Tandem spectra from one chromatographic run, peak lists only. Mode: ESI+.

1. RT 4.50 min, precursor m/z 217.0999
[123.117,785] [152.948,339] [159.090,989] [196.007,814] [207.052,989] [215.078,999] [215.096,969]

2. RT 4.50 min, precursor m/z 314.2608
[83.085,144] [149.058,270] [177.162,157] [178.167,157] [188.127,173] [188.905,238] [211.062,165] [215.889,259] [216.027,125] [242.161,123] [246.217,96] [259.158,88] [260.234,253] [270.876,111] [271.191,119] [278.248,999] [279.253,213] [294.950,188] [295.220,257] [297.260,142] [297.946,180] [308.911,171] [314.264,196]

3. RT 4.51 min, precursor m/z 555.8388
[87.062,236] [103.075,999] [117.092,834] [133.080,549] [147.099,427] [161.118,719] [164.102,243] [165.099,254] [176.133,214] [191.129,245] [209.146,229] [221.135,311] [228.144,266] [249.060,247] [261.090,306] [267.193,236] [268.152,219] [333.187,238] [338.159,226] [345.186,264] [402.932,212] [416.251,226] [466.862,205] [479.523,205] [489.288,231] [523.350,205] [525.794,221] [537.348,278]

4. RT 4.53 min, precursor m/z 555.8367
[102.053,422] [103.076,511] [116.917,462] [117.093,999] [121.087,568] [133.083,351] [146.093,440] [147.100,799] [161.118,382] [175.077,462] [191.127,364] [219.162,324] [235.147,351] [251.151,324] [267.180,342] [268.190,395] [306.185,497] [314.985,333] [323.382,391] [351.012,364] [372.216,360] [379.173,413] [415.247,369] [442.675,453] [445.801,324] [517.806,391] [524.121,351] [553.766,457]

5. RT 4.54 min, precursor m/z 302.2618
[98.058,47] [101.027,44] [102.053,57] [109.100,81] [130.050,245] [131.050,38] [143.108,39] [148.060,325] [148.086,45] [151.144,43] [155.143,39] [183.171,75] [200.196,41] [209.185,52] [211.955,49] [236.236,165] [246.221,64] [248.235,42] [249.227,45] [250.945,48] [254.246,37] [266.249,999] [267.248,194] [282.107,45] [284.260,193] [285.262,81] [292.166,51] [292.892,38]

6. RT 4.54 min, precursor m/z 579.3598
[89.059,692] [131.105,613] [133.083,990] [147.096,999] [151.084,344] [166.089,381] [207.050,377] [209.081,340] [209.146,510] [265.086,497] [272.071,327] [290.175,460] [317.102,369] [343.214,361] [352.096,402] [357.143,423] [359.900,464] [367.346,597] [369.193,365] [386.835,385] [390.348,319] [407.865,448] [456.180,510] [459.323,406] [505.127,336] [532.156,443] [577.285,539] [577.353,373]

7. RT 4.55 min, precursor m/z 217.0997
[138.964,105] [199.105,79] [200.105,13] [209.074,75] [217.103,999]

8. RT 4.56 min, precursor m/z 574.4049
[101.060,377] [103.077,941] [115.957,369] [117.094,932] [131.110,369] [161.115,999] [177.111,332] [204.137,373] [215.128,394] [231.132,410] [265.161,406] [304.148,348] [310.190,385] [330.897,365] [344.823,373] [410.884,418] [416.876,360] [417.104,356] [459.310,406] [475.790,526] [478.832,360] [497.271,427] [516.428,568] [518.272,360] [524.923,398] [571.660,502] [571.976,452] [572.334,394]

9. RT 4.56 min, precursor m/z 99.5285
[79.018,413] [88.024,999] [91.027,232] [95.090,294]

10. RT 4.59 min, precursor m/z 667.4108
[117.091,497] [133.084,407] [261.133,431] [280.798,431] [282.884,574] [292.228,491] [315.218,371] [342.858,550] [363.255,634] [379.158,395] [444.781,538] [469.320,461] [487.199,401] [496.744,533] [509.785,419] [549.315,634] [552.909,598] [574.237,443] [605.086,610] [609.338,640] [610.988,413] [637.420,688] [655.339,473] [663.469,604] [663.931,437] [664.327,497] [664.485,473] [665.412,999]

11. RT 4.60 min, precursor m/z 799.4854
[121.085,603] [133.084,482] [158.030,620] [191.066,390] [213.112,477] [359.131,586] [404.135,408] [416.139,534] [424.981,626] [429.172,465] [486.237,546] [517.220,402] [537.304,551] [557.347,436] [565.277,465] [590.204,769] [627.197,379] [635.736,402] [642.355,517] [644.819,408] [717.932,482] [718.210,436] [750.344,431] [791.001,396] [795.570,505] [796.539,999] [796.612,494] [797.551,746]

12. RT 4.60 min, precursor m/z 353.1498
[117.094,264] [119.093,274] [143.105,74] [206.915,255] [217.098,246] [249.159,311] [253.818,231] [261.968,326] [275.910,212] [281.830,274] [303.016,209] [311.087,46] [328.927,218] [329.895,240] [336.903,234] [351.210,999] [351.238,252]

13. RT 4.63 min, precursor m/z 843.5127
[133.082,214] [173.116,313] [214.112,202] [303.139,205] [307.286,254] [334.206,285] [365.275,233] [387.150,260] [388.237,313] [408.340,248] [501.267,313] [535.194,227] [551.111,267] [573.343,239] [590.843,353] [602.676,239] [603.003,202] [628.913,377] [636.807,202] [670.055,306] [680.941,319] [706.029,282] [748.708,254] [789.436,214] [811.476,260] [826.977,208] [839.589,999] [840.574,509]

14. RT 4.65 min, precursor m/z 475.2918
[89.059,401] [103.075,999] [104.080,138] [117.089,660] [129.089,132] [131.105,134] [133.089,248] [147.101,275] [158.092,143] [161.115,186] [169.041,150] [172.111,136] [177.114,702] [189.094,132] [191.126,383] [199.086,146] [217.119,132] [246.140,169] [253.151,188] [266.195,139] [297.206,188] [300.183,155] [301.156,212] [305.190,151] [387.229,242] [417.241,150] [444.335,139] [460.227,138]

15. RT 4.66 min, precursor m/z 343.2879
[240.231,999] [241.235,136]

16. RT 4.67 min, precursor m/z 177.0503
[116.946,37] [121.032,26] [132.033,21] [149.022,999] [149.051,28] [150.026,86] [156.975,21] [158.968,34] [167.036,98] [168.031,25] [169.937,21]

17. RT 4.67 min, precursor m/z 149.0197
[90.028,129] [97.992,112] [99.035,105] [120.057,135] [121.033,171] [130.014,131] [149.022,999]

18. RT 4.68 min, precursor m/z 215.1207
[104.059,155] [105.056,999] [105.107,55] [140.997,155] [154.960,206] [169.164,157] [174.972,318] [188.083,195] [193.935,179] [197.990,223] [215.124,170]

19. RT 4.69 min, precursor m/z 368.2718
[123.118,34] [126.051,24] [135.077,32] [143.111,34] [145.101,32] [159.083,27] [164.139,25] [172.094,65] [179.093,42] [193.942,32] [199.119,45] [214.950,35] [229.188,27] [240.155,23] [246.218,38] [246.241,32] [247.226,39] [272.886,28] [274.166,27] [282.206,45] [290.154,32] [303.368,27] [333.164,24] [350.267,999] [350.422,23] [351.041,27] [351.269,271] [366.184,31]

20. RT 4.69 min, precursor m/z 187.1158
[113.892,182] [134.945,777] [168.056,999] [177.054,767]

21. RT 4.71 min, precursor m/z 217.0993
[113.063,202] [155.106,216] [199.982,107] [215.079,94] [217.101,999]

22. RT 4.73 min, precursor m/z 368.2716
[134.077,117] [172.105,250] [199.109,62] [206.111,250] [218.989,270] [234.867,332] [239.077,205] [251.065,221] [265.244,52] [283.327,312] [288.846,293] [304.095,260] [306.837,260] [310.751,62] [311.873,319] [313.130,325] [321.115,176] [347.191,156] [348.867,319] [349.949,117] [350.272,999] [351.247,241] [351.344,59] [353.678,195] [359.875,221] [368.276,921]

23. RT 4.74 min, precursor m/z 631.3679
[87.044,67] [96.996,55] [103.076,57] [133.084,136] [158.115,60] [177.113,126] [191.123,70] [205.148,103] [319.255,56] [322.199,63] [337.020,90] [344.824,92] [369.170,63] [380.154,95] [402.719,136] [443.278,56] [469.304,64] [496.958,76] [520.751,64] [526.297,68] [536.619,69] [547.724,70] [579.006,61] [584.785,72] [586.733,78] [607.264,78] [629.392,145] [631.372,999]

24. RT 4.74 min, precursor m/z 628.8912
[89.082,350] [101.060,268] [131.104,318] [147.150,250] [213.109,294] [229.917,335] [274.883,291] [303.157,297] [317.032,300] [338.859,262] [359.871,309] [400.202,265] [409.160,999] [410.171,236] [416.823,230] [419.242,338] [428.488,280] [456.353,288] [479.288,282] [483.262,303] [497.284,256] [503.036,370] [516.788,236] [520.026,361] [589.797,312] [595.346,393] [626.401,285] [628.893,553]

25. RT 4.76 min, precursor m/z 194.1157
[105.069,258] [138.133,81] [158.967,202] [168.962,186] [174.967,258] [175.999,220] [176.978,453] [178.004,230] [180.009,242] [194.114,999]

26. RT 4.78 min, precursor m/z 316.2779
[95.084,39] [108.081,24] [150.060,32] [204.915,33] [221.070,25] [248.233,45] [250.249,73] [251.261,21] [252.260,22] [262.254,65] [263.262,21] [269.188,20] [276.136,36] [278.244,96] [279.236,32] [280.263,999] [281.263,52] [282.276,20] [298.271,222] [299.273,26] [316.280,137]

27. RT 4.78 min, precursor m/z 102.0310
[85.028,414] [88.020,999] [95.170,207] [99.528,345]

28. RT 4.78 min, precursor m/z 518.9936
[95.009,326] [133.088,463] [151.013,294] [175.099,355] [209.137,330] [237.054,310] [247.940,350] [248.927,310] [251.896,419] [261.133,326] [283.152,290] [314.139,367] [315.891,338] [348.194,427] [351.819,363] [368.880,326] [423.336,475] [459.268,310] [463.812,415] [470.756,439] [489.004,310] [498.494,999] [503.177,298] [507.509,576] [507.977,342] [508.483,290] [515.307,306] [516.800,310]

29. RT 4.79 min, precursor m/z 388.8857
[229.112,268] [232.121,173] [236.147,187] [271.934,190] [278.891,246] [285.354,376] [290.902,190] [296.865,208] [308.918,273] [309.970,165] [312.007,330] [314.843,206] [316.841,195] [328.920,238] [329.178,244] [330.223,217] [334.868,265] [336.852,217] [353.049,263] [368.868,168] [369.290,184] [369.862,192] [370.881,750] [373.133,222] [386.128,376] [386.903,355] [387.240,208] [388.888,999]

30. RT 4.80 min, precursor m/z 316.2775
[123.116,41] [197.188,79] [214.217,23] [248.235,29] [250.252,162] [251.258,28] [260.236,46] [262.255,59] [268.259,28] [278.247,66] [280.262,999] [281.264,229] [298.274,207] [299.275,27]

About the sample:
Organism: Homo sapiens
Acquired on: maXis
Study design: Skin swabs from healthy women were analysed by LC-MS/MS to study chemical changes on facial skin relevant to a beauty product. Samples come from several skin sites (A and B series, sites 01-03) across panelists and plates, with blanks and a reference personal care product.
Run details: clinical group: healthy; material: facial skin swab; extract: ethanol-water 1:1; method: C18 reverse phase, ESI positive, maXis
Title: Shiseido skin samples
